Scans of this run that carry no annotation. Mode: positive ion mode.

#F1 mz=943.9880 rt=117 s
128.8410=2, 149.1577=2, 291.0319=3, 390.8638=5, 393.1690=7, 431.7990=2, 505.2496=5, 510.0587=11, 571.2865=4, 620.1837=7, 631.1951=2, 650.2230=5, 657.3063=4, 670.1340=6, 685.0096=4, 735.2640=2, 769.9535=4, 822.2135=3, 824.2140=2, 846.8286=4, 943.9901=100

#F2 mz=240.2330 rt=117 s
135.0642=16, 182.0499=11, 198.1519=4, 211.9500=12, 219.1929=11, 240.2348=100

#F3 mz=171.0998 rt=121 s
125.0956=19, 147.9947=36, 148.0256=11, 171.0985=100

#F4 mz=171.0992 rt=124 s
109.3863=6, 171.1002=100

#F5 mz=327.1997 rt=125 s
89.0625=22, 103.0774=28, 109.1048=20, 133.0842=48, 167.1088=20, 173.9963=25, 174.9896=16, 176.9738=10, 183.1047=27, 191.0948=31, 191.9967=21, 194.0790=5, 209.1001=38, 231.0418=16, 234.1505=17, 235.0699=32, 240.0978=15, 248.1754=13, 255.7556=7, 262.1493=20, 265.1281=100, 280.1628=46, 281.1695=29, 283.1864=27, 284.1140=19, 284.1712=22, 285.2804=31, 309.2293=21, 310.1795=18, 311.0179=15, 311.1333=100, 311.1631=37, 325.0815=19, 325.2386=14

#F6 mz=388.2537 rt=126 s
131.0690=17, 133.0855=23, 162.1574=4, 173.0830=11, 173.9996=16, 175.0971=15, 208.0444=18, 208.0735=14, 227.0306=4, 239.0360=16, 239.1574=13, 258.1633=14, 271.2010=12, 274.0845=12, 291.2051=13, 293.1573=13, 301.0949=10, 311.1607=9, 343.2060=9, 359.2106=10, 371.2289=100, 372.2263=36, 381.6724=11

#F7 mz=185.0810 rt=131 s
122.1103=11, 125.0521=6, 153.0558=17, 155.0729=10, 167.1041=10, 168.1430=5, 185.0785=100

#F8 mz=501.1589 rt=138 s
173.0846=7, 177.1110=15, 183.1145=9, 184.0714=9, 187.0974=8, 209.0897=8, 210.9155=5, 215.0665=8, 225.0424=7, 241.0768=8, 277.0946=6, 311.1088=7, 321.1241=6, 341.0948=2, 372.2351=9, 385.1370=8, 385.2029=4, 397.2470=8, 398.1177=9, 409.1156=6, 423.1616=9, 454.2115=4, 454.8206=7, 474.8261=3, 485.2992=6, 487.2386=5, 501.1591=100

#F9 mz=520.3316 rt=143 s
89.0607=7, 121.0871=10, 133.0857=44, 177.1122=9, 178.1130=10, 181.0543=8, 183.0416=8, 188.0783=8, 207.1382=7, 212.0428=7, 227.0694=6, 231.0545=7, 241.0971=7, 247.9416=9, 250.9143=7, 252.0945=6, 261.0077=6, 266.1591=6, 267.1173=8, 285.1163=7, 291.1093=7, 310.1895=10, 313.1231=8, 313.1847=7, 340.1911=11, 377.1709=7, 421.2162=7, 431.9733=6, 438.2185=8, 443.1413=7, 454.9388=7, 503.3116=42, 504.2098=8, 504.3214=18, 507.4993=9, 520.3373=100

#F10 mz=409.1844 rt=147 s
175.1219=3, 182.0774=3, 195.1194=4, 230.1481=4, 276.1161=3, 310.1726=3, 349.1756=4, 363.1010=3, 407.1910=100, 409.1828=34

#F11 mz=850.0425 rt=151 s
249.1082=4, 276.9700=4, 294.9040=3, 299.9312=6, 319.9342=3, 320.9438=4, 328.0226=3, 332.9781=4, 343.9758=3, 359.9378=5, 360.9247=6, 360.9748=4, 363.1337=3, 388.2190=4, 388.9942=3, 396.9196=3, 403.2380=4, 411.9539=3, 451.9523=6, 521.9874=3, 543.9612=6, 544.9574=4, 563.9605=7, 564.9850=3, 573.0983=3, 628.9832=3, 656.0156=3, 675.9910=9, 807.9982=100, 809.0152=13, 850.0504=36

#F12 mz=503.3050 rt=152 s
87.0425=10, 99.0597=11, 120.0866=17, 131.0721=11, 133.0881=46, 137.0640=17, 147.0702=12, 160.0849=13, 173.0427=16, 177.0576=14, 179.0764=11, 181.0491=11, 192.0910=12, 207.0491=10, 215.1368=13, 219.9823=19, 221.1478=9, 229.0775=12, 236.1154=18, 239.1548=13, 245.0889=10, 265.1724=28, 274.1124=22, 283.1636=11, 303.0797=12, 309.1868=21, 312.1971=9, 332.1165=11, 342.1416=15, 351.9152=10, 353.2170=11, 369.1425=13, 421.0397=15, 437.2371=14, 487.2347=18, 503.3004=100

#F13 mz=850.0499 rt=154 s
173.0105=5, 175.9839=5, 201.0568=5, 207.0285=6, 228.9122=4, 228.9240=6, 245.9345=6, 260.9252=5, 309.9762=6, 319.9307=5, 320.9218=7, 329.9848=5, 360.9307=5, 373.1764=4, 387.2474=4, 388.9761=5, 403.9535=4, 431.9341=5, 460.1568=5, 521.9553=4, 543.9395=4, 563.9494=6, 563.9796=5, 575.1912=5, 583.9609=15, 655.9769=7, 656.9982=5, 675.9858=18, 695.0146=4, 783.1279=6, 790.0017=5, 807.9999=100, 809.0002=26, 810.0016=5, 810.3823=4, 850.0447=43

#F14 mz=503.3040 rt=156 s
89.0590=22, 103.0403=23, 133.0848=32, 134.0898=43, 171.0628=25, 177.1128=96, 183.0744=13, 191.0930=21, 203.0344=14, 208.0707=10, 210.7950=11, 213.1139=10, 215.1111=17, 221.1349=28, 222.1452=15, 224.1578=13, 249.1246=25, 261.0957=14, 265.1634=12, 271.1107=14, 273.1030=19, 283.1935=15, 310.1953=9, 311.1764=14, 319.1227=12, 325.1152=7, 328.2084=11, 348.0747=10, 353.2083=12, 415.1375=9, 429.2316=7, 455.1194=7, 476.2669=10, 487.2377=19, 501.1661=14, 503.3110=100

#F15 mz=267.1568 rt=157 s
86.0963=4, 110.0707=3, 115.0825=7, 125.0599=2, 129.0880=2, 157.0838=9, 170.0808=3, 170.1059=4, 176.1079=5, 187.0782=5, 189.0919=3, 191.0748=3, 191.1078=3, 203.1361=2, 205.0847=2, 209.1316=3, 209.1532=3, 215.1424=5, 221.1176=3, 226.1054=2, 230.1631=2, 231.0993=9, 231.1334=6, 232.1422=2, 237.1001=2, 246.0247=2, 249.1139=52, 250.1203=15, 251.1262=3, 251.1682=3, 265.1102=3, 265.2513=2, 267.1560=100

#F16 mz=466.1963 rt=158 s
111.0425=13, 120.0836=17, 121.0256=11, 121.0378=10, 166.0812=12, 167.9833=4, 173.1317=14, 199.0957=11, 205.1245=9, 211.0922=11, 241.0930=12, 249.1109=14, 253.0915=9, 253.1260=10, 266.3000=7, 282.1371=9, 293.1307=7, 303.0897=23, 303.1366=7, 308.1848=12, 315.1367=17, 327.0903=9, 341.0969=14, 349.1791=45, 372.2296=11, 390.1477=4, 394.1024=10, 407.1901=100, 408.1862=9, 409.1917=16, 411.2145=9, 419.1909=8, 420.2020=8, 432.2401=10, 464.2922=9, 466.1963=87

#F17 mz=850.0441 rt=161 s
165.9408=6, 173.9953=6, 181.0547=6, 224.9998=4, 235.1196=5, 236.9617=6, 248.9147=5, 256.9648=4, 263.1380=5, 269.0780=4, 297.0069=4, 299.9529=5, 300.1320=4, 300.9269=4, 361.0255=5, 372.9919=5, 395.0634=4, 399.1978=5, 451.9702=6, 482.1555=4, 483.0064=4, 502.1999=5, 543.9639=9, 563.1407=4, 583.9707=5, 593.1729=4, 605.2143=5, 675.9478=5, 675.9814=14, 676.9814=4, 693.9856=4, 807.9960=100, 809.0088=13, 810.0065=8, 835.4223=4, 850.0410=43

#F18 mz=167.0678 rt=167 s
96.9996=5, 120.9833=24, 122.1622=10, 135.1255=8, 143.9940=25, 149.0869=23, 151.0944=100, 167.0680=17

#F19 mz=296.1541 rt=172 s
133.0682=67, 140.0539=72, 151.0361=52, 165.0928=29, 171.0641=73, 172.0646=57, 176.0762=74, 181.0441=54, 182.0852=62, 189.1040=47, 193.0602=71, 195.9908=39, 199.0942=55, 220.1004=43, 294.1649=66, 296.1503=100

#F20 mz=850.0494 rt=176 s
194.1249=3, 218.1696=4, 219.1124=4, 228.9068=5, 229.9228=3, 245.9538=7, 247.9408=5, 248.9228=6, 249.9259=5, 270.0997=4, 275.9136=6, 297.1509=4, 299.9196=4, 301.1238=3, 317.0997=4, 319.9391=5, 325.1563=6, 341.9120=3, 357.1279=4, 425.1064=4, 480.0164=7, 500.9890=3, 523.1783=3, 547.2021=4, 547.2416=6, 563.9730=6, 583.9763=6, 655.9719=10, 675.9926=12, 676.9764=9, 677.9796=3, 695.9806=4, 696.0067=4, 808.0063=100, 809.0073=19, 850.0436=24

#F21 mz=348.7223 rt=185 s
80.0558=23, 87.0438=17, 89.0579=41, 91.0660=17, 103.0421=16, 103.0793=17, 106.0549=20, 120.0745=24, 133.0820=62, 134.0912=16, 166.0890=30, 167.0713=14, 168.1204=16, 173.0623=13, 177.1136=100, 178.0904=18, 180.1321=22, 186.1145=22, 191.0919=16, 199.0940=22, 221.1312=17, 235.0978=19, 238.0943=16, 241.1241=19, 243.1508=17, 247.0873=24, 251.1611=25, 265.1654=28, 266.1727=18, 274.0446=15, 283.1756=43, 310.1974=19, 314.1610=18, 329.1810=20, 341.2092=19, 347.1065=18

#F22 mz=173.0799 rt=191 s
140.1144=4, 150.0134=13, 155.1062=14, 173.0765=100

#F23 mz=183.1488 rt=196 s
97.9705=7, 109.0695=10, 109.0992=3, 140.9638=7, 141.9569=11, 156.1404=72, 158.0275=3, 159.9726=9, 165.1192=8, 177.9751=7, 178.8068=3, 183.1509=100

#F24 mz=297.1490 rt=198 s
86.0967=20, 131.0483=43, 131.0873=21, 132.0586=32, 133.0651=57, 142.0558=32, 149.0813=17, 159.0865=20, 171.1338=23, 177.0936=20, 181.0642=22, 185.0925=25, 191.1120=23, 199.0737=43, 206.1064=17, 211.0681=19, 215.0193=24, 219.1248=13, 223.0715=16, 223.1509=14, 225.1659=16, 233.0944=15, 233.1305=18, 237.0858=91, 239.2522=18, 244.0798=16, 254.0948=16, 261.1233=21, 262.1927=14, 277.0378=18, 278.1665=15, 279.1343=100, 279.2007=43, 280.1492=65, 295.1802=22, 297.1447=78

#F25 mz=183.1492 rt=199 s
89.0633=11, 156.1417=79, 159.9679=35, 161.0981=7, 170.0528=6, 183.1508=100

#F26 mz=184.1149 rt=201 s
111.0789=40, 113.0969=11, 141.0896=26, 142.9580=30, 158.0599=10, 159.9711=49, 161.1040=100, 162.1012=49, 165.0945=23, 179.1095=39, 184.1171=70

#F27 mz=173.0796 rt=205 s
150.0154=14, 173.0788=100

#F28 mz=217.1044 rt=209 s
116.0444=10, 119.0873=11, 189.0326=13, 217.1039=100

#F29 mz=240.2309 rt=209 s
95.0839=13, 113.1380=7, 133.1060=11, 163.1472=10, 167.0910=10, 183.1693=10, 221.1592=17, 240.2343=100

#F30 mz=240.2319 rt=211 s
95.0874=15, 120.0797=18, 123.0835=15, 123.1182=13, 125.0616=14, 147.1169=18, 163.1156=14, 178.1098=4, 184.0127=8, 198.0727=17, 223.1040=16, 224.1600=11, 240.2343=100

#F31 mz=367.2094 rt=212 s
84.0519=96, 86.0962=65, 115.0755=84, 163.0611=68, 167.1038=100, 182.0841=58, 221.1404=90, 236.0841=80, 251.1291=63, 251.1536=46, 253.1656=43, 255.1091=80, 283.1365=61, 309.1533=30, 319.1474=20, 345.0759=23, 345.2223=68, 349.2021=72, 352.1774=61, 365.1946=100

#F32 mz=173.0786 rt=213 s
109.0995=13, 114.0988=15, 132.0062=13, 149.9387=13, 150.0135=12, 155.0336=15, 155.1072=22, 173.0761=100

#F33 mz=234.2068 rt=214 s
103.1255=1, 108.9603=1, 176.0707=3, 177.0247=4, 186.1860=17, 189.1296=4, 215.1392=4, 216.1340=3, 234.2031=100

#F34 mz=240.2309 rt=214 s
121.0995=15, 161.1335=13, 173.1584=3, 181.1160=17, 205.1989=18, 221.1510=14, 223.1370=14, 240.2291=100

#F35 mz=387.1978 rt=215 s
88.0786=4, 163.0689=15, 182.0990=11, 196.1072=4, 201.0110=10, 211.1252=10, 215.1436=16, 227.1707=14, 232.1832=3, 246.0965=12, 251.1944=13, 253.1208=12, 255.0978=13, 259.1887=8, 264.1292=11, 284.2194=11, 323.1444=5, 333.0776=7, 333.2489=9, 334.1478=4, 339.0881=8, 351.1772=15, 351.2163=15, 351.2523=7, 353.1851=9, 359.1397=9, 367.2241=15, 367.2695=15, 369.2060=7, 371.2456=13, 372.2400=10, 385.2424=17, 387.1980=100

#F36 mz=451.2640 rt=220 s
89.0570=35, 120.0761=11, 133.0878=15, 143.1505=10, 151.1109=14, 155.1010=13, 156.1106=10, 167.0689=9, 173.1286=13, 174.1181=11, 177.1114=23, 183.0755=10, 197.1230=11, 222.1376=10, 223.1401=14, 241.1524=9, 243.1345=8, 246.1059=11, 249.1064=8, 251.1173=8, 261.0947=8, 268.0555=11, 271.2200=10, 293.2134=36, 304.0430=11, 309.2887=12, 311.1832=9, 324.1445=9, 329.1496=12, 412.1627=9, 431.2378=9, 433.2460=23, 449.2042=24, 449.2437=27, 449.2702=20, 451.2642=100

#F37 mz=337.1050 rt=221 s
84.0791=21, 94.0669=19, 133.0665=6, 143.0948=19, 175.1117=8, 178.8939=5, 190.1592=11, 205.0947=12, 209.1156=11, 221.1150=16, 253.1877=15, 256.1444=18, 274.2383=11, 276.1344=20, 283.9927=5, 301.1775=11, 319.1453=16, 319.1901=16, 335.1470=25, 335.1919=10, 335.2667=13, 337.1087=100

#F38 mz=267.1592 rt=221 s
87.0772=6, 99.0450=13, 105.9254=6, 161.0997=14, 162.0645=16, 190.1007=19, 200.0231=16, 205.1924=20, 207.1364=27, 209.0548=25, 249.1532=17, 250.2158=14, 251.1369=27, 251.2360=16, 265.1862=7, 267.1558=100

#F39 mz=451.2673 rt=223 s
87.0493=14, 133.0859=17, 165.0881=16, 169.1000=16, 175.0915=15, 175.1118=24, 175.1489=12, 187.1125=19, 195.1234=19, 207.0507=15, 209.1203=17, 215.1414=33, 241.1482=16, 246.1299=15, 251.1286=14, 259.0661=16, 259.1685=17, 264.2305=12, 286.1455=14, 289.1524=17, 292.1492=13, 295.6920=17, 307.1897=17, 311.2167=16, 325.2084=14, 351.2311=17, 365.2314=19, 385.1261=13, 388.1944=12, 431.2222=19, 432.2659=12, 435.1109=22, 435.2777=18, 441.7939=16, 449.2554=74, 451.2610=100

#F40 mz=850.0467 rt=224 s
95.0494=7, 133.0716=6, 165.0676=4, 169.0845=6, 175.1066=6, 191.0718=7, 191.1098=4, 195.1047=5, 216.0983=5, 241.1635=5, 245.9450=5, 275.0387=5, 299.9209=5, 328.9681=4, 329.9693=10, 336.2464=5, 342.2128=5, 367.2278=5, 419.2282=4, 421.1970=5, 422.2424=5, 429.1540=5, 431.2029=5, 431.9433=10, 432.2539=5, 461.9925=7, 470.9803=4, 543.9766=5, 583.9648=5, 655.3956=5, 655.9763=8, 675.9797=21, 755.4752=4, 799.4399=6, 807.9993=100, 809.0035=15

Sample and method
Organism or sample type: Homo sapiens
Mass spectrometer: maXis
Preparation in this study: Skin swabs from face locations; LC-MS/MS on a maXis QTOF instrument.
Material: facial skin swab
Treatment: Colgate facial cleanser
Time: day 14, 0 hours after use
Title: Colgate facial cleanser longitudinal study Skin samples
